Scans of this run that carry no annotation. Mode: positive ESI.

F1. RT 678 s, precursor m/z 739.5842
124.9987:3 146.9784:5 164.0051:4 184.0714:100 185.0755:17 186.0771:10 255.2447:4 272.1253:3 308.1471:19 309.1529:9 363.1796:4 475.3010:5 601.5129:3 602.5132:4 680.4930:3 735.5958:4 736.5816:8 737.4683:41

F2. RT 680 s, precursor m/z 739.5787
146.9776:5 184.0710:100 185.0747:30 186.0724:5 308.1470:20 309.1527:5 310.1527:4 361.2681:4 364.2775:3 419.2254:6 439.2220:3 442.2417:3 577.5230:4 601.5119:5 603.5316:5 681.4917:5 683.5054:7 736.5884:6

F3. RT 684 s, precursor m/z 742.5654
97.0960:6 164.0042:6 184.0714:100 251.0910:4 308.1471:18 309.1530:6 463.2216:7 537.5297:4 601.5256:9 603.5253:23 603.5829:8 604.5395:5 605.4866:5 605.5482:28 683.4955:8 684.5129:7 703.4698:8 740.6008:6

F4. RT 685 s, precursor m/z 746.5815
164.0058:6 184.0713:100 185.0748:4 279.2683:3 341.3010:4 359.2610:2 361.2722:8 387.2895:2 603.5333:11 604.5367:5 605.5477:25 606.5488:9 607.5555:3 703.4666:9 709.3761:10 743.5255:2 743.5732:2 744.5348:13

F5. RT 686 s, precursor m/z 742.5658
124.9956:3 164.0055:5 184.0712:100 185.0755:4 251.0855:3 267.2732:3 308.1516:9 339.2864:3 537.5184:4 601.5089:7 603.5300:19 604.5310:5 605.5476:16 632.4098:3 683.4974:3 684.4847:3 703.4710:6 740.5435:4

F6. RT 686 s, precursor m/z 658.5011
107.0838:7 163.0811:6 165.1581:6 219.1105:6 225.0729:9 226.0815:6 249.1488:7 265.1188:10 319.1837:6 351.1709:6 500.3875:8 545.3610:7 546.3812:11 547.3844:7 655.5038:9 656.4852:58 656.8171:6 658.5003:100

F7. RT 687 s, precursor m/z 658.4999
225.0706:5 230.1555:6 243.0819:5 248.2444:5 258.1242:4 285.2249:5 416.2539:5 432.2246:6 432.2634:5 544.3582:6 545.3670:6 546.3688:19 546.4370:8 547.3654:5 547.4040:5 655.4892:12 656.4828:24 658.5008:100

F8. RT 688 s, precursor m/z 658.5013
193.1549:4 193.1940:5 228.2018:4 243.0885:5 263.1662:4 312.1936:5 317.2102:7 320.2266:4 434.2486:6 524.4368:4 544.3790:4 546.3700:26 599.5273:4 643.5004:5 655.4865:7 656.4846:10 656.5161:15 658.5000:100

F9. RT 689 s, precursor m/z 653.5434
121.0978:8 151.1046:14 162.0700:9 163.1133:8 183.0632:9 185.0924:10 190.1224:25 208.1394:9 218.1144:11 236.1249:29 262.1060:15 263.0960:8 264.1245:100 265.1281:10 281.1189:11 282.1350:37 317.1989:9 544.3707:14

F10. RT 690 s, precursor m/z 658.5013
185.0718:3 203.0427:4 225.0721:7 227.0864:4 265.1259:4 340.2977:4 380.1706:3 432.2259:6 434.2445:8 435.2691:4 507.3495:3 546.3738:25 547.3723:13 548.3765:5 655.5046:7 656.4989:11 656.6221:5 658.4988:100

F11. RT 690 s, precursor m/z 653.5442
161.1393:9 168.1000:7 190.1271:17 192.1380:20 193.0784:7 209.1263:7 225.0768:21 235.1448:9 236.1296:18 238.1459:10 247.1600:10 264.1213:100 265.1263:48 280.1277:7 282.1306:49 283.1344:8 317.2155:12 349.3576:7

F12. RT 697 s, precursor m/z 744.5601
137.1302:3 146.9805:4 153.1254:3 164.0082:4 184.0721:100 185.0772:12 279.2695:4 308.2924:3 339.2934:3 603.5344:15 604.5459:7 605.4883:3 605.5509:28 606.5546:7 683.4627:4 703.4638:13 742.5230:3 742.5720:5

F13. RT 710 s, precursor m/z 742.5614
141.1589:3 163.1489:4 184.0714:100 185.0739:8 216.0691:4 266.2574:2 267.2922:3 308.2969:3 341.2985:3 464.3196:3 601.5144:13 603.5314:47 604.5330:10 605.4865:4 605.5430:23 680.4529:3 703.4699:6 742.5688:6

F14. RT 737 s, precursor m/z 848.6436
146.9850:8 184.0714:100 320.2940:5 661.5366:5 662.5333:4 785.5490:4 786.5519:8 787.5463:3 789.5870:11 790.5758:12 791.5789:8 791.6628:4 795.5292:4 844.6245:9 845.6222:4 846.6076:7 846.6510:4 848.6439:21

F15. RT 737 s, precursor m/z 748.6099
97.1006:3 121.1002:3 129.0533:3 149.1311:2 164.0047:5 184.0720:100 185.0714:7 247.2375:2 267.2646:3 269.2237:3 361.2689:11 385.2705:3 605.5477:14 606.5442:10 703.4744:6 707.4935:3 746.5081:9 746.5699:4

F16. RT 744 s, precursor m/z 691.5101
101.0656:8 123.0381:9 135.0396:7 184.0711:81 184.1024:16 195.0659:7 282.2817:5 299.3016:5 316.1574:5 465.2555:6 540.3953:5 579.3801:7 579.4075:7 580.3976:10 679.8062:5 688.3255:5 689.5001:25 691.5125:100

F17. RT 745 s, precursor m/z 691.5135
86.0928:5 124.9930:4 181.0181:9 184.0711:36 184.1024:3 311.1392:4 313.2684:5 335.1020:4 433.3294:4 465.2546:4 515.4614:3 542.3039:5 579.3953:11 580.3879:4 688.5185:4 689.4985:20 691.5105:100

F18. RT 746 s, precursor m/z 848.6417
109.0996:5 146.9765:6 184.0730:100 185.0800:8 359.0181:4 371.0981:5 398.9787:4 467.2584:4 507.2365:5 601.4989:5 641.7113:5 731.5148:4 785.5417:4 789.5702:5 791.6096:10 845.6218:7 846.6514:7 848.6483:14

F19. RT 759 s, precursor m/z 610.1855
225.0387:12 239.0934:31 240.0936:13 281.0506:32 282.0507:9 285.0070:24 299.0639:33 300.0596:13 345.9825:9 355.0711:100 356.0707:20 357.0751:14 373.0798:11 400.9856:11 415.0416:20 416.0452:12 418.9954:32 608.4886:8

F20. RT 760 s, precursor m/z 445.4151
107.0872:5 123.0755:5 135.0901:8 136.0954:7 142.0974:5 149.1109:5 153.1030:12 164.1058:7 173.0992:5 179.1112:5 181.0818:4 222.1337:4 307.2618:4 320.2874:4 345.1818:5 361.2069:4 427.4071:5 445.4187:100

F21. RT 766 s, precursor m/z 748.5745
161.0951:3 164.0052:8 184.0713:100 185.0709:4 203.1796:3 361.2713:21 385.2670:7 387.2854:3 392.2949:5 603.5336:3 605.5480:19 606.5541:8 703.4584:4 704.4618:2 707.5003:3 745.5375:4 746.5660:12 748.5731:5

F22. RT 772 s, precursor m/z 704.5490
124.9952:8 135.1160:9 176.1076:8 184.0729:100 185.0768:10 286.1435:13 304.1536:15 313.2687:10 322.1681:18 332.1548:5 339.2892:29 350.1568:14 364.2587:7 416.2824:6 434.2844:7 462.2837:12 463.2876:5 704.5475:8

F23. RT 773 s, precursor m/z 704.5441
121.0986:4 184.0711:100 245.1101:5 286.1469:8 304.1517:12 313.2761:9 322.1571:5 333.2098:4 339.2872:27 340.2925:10 341.2931:4 350.1588:13 364.2578:5 434.2885:15 462.3010:4 574.3992:5 593.4251:5 704.5511:8

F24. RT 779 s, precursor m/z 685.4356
170.9503:2 184.0769:3 211.0919:4 233.2226:2 253.1441:2 293.0969:2 317.2035:4 319.2310:4 321.0960:2 461.3139:2 496.2638:3 553.3477:4 609.3939:3 614.4803:2 664.5838:2 665.4653:3 683.4951:2 685.4330:100

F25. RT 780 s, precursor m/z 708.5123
184.0707:92 185.0716:4 382.2647:4 439.2029:9 440.2055:4 495.2658:60 496.2686:11 497.2736:7 551.3277:98 552.3324:34 553.3386:5 607.3892:100 608.3922:34 609.3912:12 663.4524:84 664.4542:52 665.4616:9 666.4662:5

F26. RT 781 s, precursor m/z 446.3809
84.0784:4 98.0666:5 102.0613:3 111.0488:4 149.1060:4 165.0907:8 166.0630:3 191.1585:3 193.0845:3 199.0598:3 219.1812:3 251.1578:3 296.2057:4 329.1595:4 389.2169:3 399.3726:3 444.2617:4 446.3793:100

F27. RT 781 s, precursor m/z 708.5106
184.0707:33 371.2473:2 439.2025:6 495.2647:53 495.3743:3 496.2696:18 497.2730:2 551.3267:71 552.3307:32 553.3311:7 607.3906:100 608.3934:26 609.3973:8 610.3862:3 663.4496:86 664.4571:40 665.4570:6 708.5099:2

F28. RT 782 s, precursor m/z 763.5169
101.0689:27 101.0953:2 102.0684:2 107.0963:1 146.9797:8 184.0720:100 185.0753:7 279.2693:2 495.2725:1 559.5135:4 578.5178:1 581.4877:2 625.5135:2 663.4594:2 705.4819:13 706.4833:9 760.5861:5 761.5950:6

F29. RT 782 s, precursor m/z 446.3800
110.0926:4 115.0757:3 148.0800:3 153.0591:4 154.0619:3 165.0863:3 177.1357:4 191.1522:4 199.0575:3 222.1267:2 251.1712:4 273.1735:3 293.2130:4 349.2046:3 357.3216:3 368.2284:5 444.3726:2 446.3814:100

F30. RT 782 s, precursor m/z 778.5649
118.1230:9 146.9809:15 157.0976:10 164.0076:21 184.0707:100 185.0773:8 361.2732:33 389.3036:10 577.5269:8 595.4633:10 597.4847:11 635.5245:8 663.4477:11 719.4559:16 721.4775:14 774.5455:10 775.5396:17 776.5598:11

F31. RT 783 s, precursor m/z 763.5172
100.1090:3 101.0681:41 102.0883:2 102.1261:2 135.1134:2 146.9814:9 184.0721:100 185.0742:9 186.0742:2 581.4845:2 582.4880:2 663.4532:2 705.4813:14 706.4841:5 707.4649:2 723.4829:2 760.5914:7 761.5906:3

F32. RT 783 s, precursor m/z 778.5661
146.9803:21 184.0716:100 307.3043:6 361.2721:26 387.2852:22 389.3044:6 595.4671:7 597.4779:15 599.4935:6 607.3945:9 663.4564:7 719.4655:9 721.4797:13 722.4809:6 731.4914:8 732.5005:6 733.5097:6 776.5555:11

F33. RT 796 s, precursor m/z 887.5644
184.0701:59 186.0839:10 201.1328:10 283.0151:100 341.3006:26 342.3027:10 385.2674:9 580.2939:7 603.5394:9 627.5350:63 628.5413:52 629.5515:47 630.5491:14 631.5479:10 758.5767:11 884.7241:10 885.5437:41 887.5549:18

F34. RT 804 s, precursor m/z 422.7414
124.9963:89 131.0861:52 135.1163:80 163.0143:67 166.0616:60 184.0700:93 213.9550:77 256.0018:61 269.9897:80 283.9662:89 333.1471:89 335.1616:88 336.1677:62 343.1944:85 353.1772:72 355.1943:56 357.2054:59 359.1645:100

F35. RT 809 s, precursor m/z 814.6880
184.0717:100 204.0824:7 264.2662:5 274.0916:13 292.0994:6 339.2914:5 366.1352:13 531.4410:5 629.5480:6 631.5557:5 632.5563:5 701.1933:6 783.4636:5 790.8190:6 811.6653:8 812.5446:5 812.6060:6 814.6800:10

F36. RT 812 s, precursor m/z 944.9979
230.8871:57 366.1437:69 482.2888:52 540.5248:49 602.6234:55 610.2322:65 753.3728:56 826.7692:57 833.9288:70 849.1846:63 850.3126:81 851.3152:71 855.4979:53 892.9006:58 917.1948:56 941.1372:67 941.4130:100 942.5376:67

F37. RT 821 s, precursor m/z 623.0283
81.0319:17 101.9902:17 111.0690:17 289.9335:23 352.9499:20 382.8717:18 393.9617:24 395.1919:19 399.2508:19 410.6949:18 476.0012:22 478.0096:19 481.9283:24 490.7471:19 539.9964:58 558.0161:26 613.2707:21 623.0300:100

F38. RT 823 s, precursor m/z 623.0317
125.9908:30 263.1219:24 273.9351:35 368.8516:31 396.9490:17 407.8938:21 411.7908:20 414.9692:17 415.9651:19 455.9854:30 457.8310:23 457.9705:17 464.8924:16 477.9944:17 540.0040:82 558.0148:21 564.7699:19 623.0300:100

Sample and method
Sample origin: Homo sapiens
MS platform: maXis
Study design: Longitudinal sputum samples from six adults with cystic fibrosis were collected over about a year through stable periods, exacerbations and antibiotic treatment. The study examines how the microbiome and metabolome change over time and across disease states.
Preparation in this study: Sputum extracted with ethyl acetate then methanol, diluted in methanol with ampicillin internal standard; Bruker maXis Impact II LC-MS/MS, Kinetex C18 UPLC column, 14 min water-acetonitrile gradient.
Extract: ethyl acetate and methanol
Material: sputum
Clinical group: cystic fibrosis
Method: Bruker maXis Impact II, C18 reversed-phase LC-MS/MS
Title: Longitudinal CF Sputum Samples
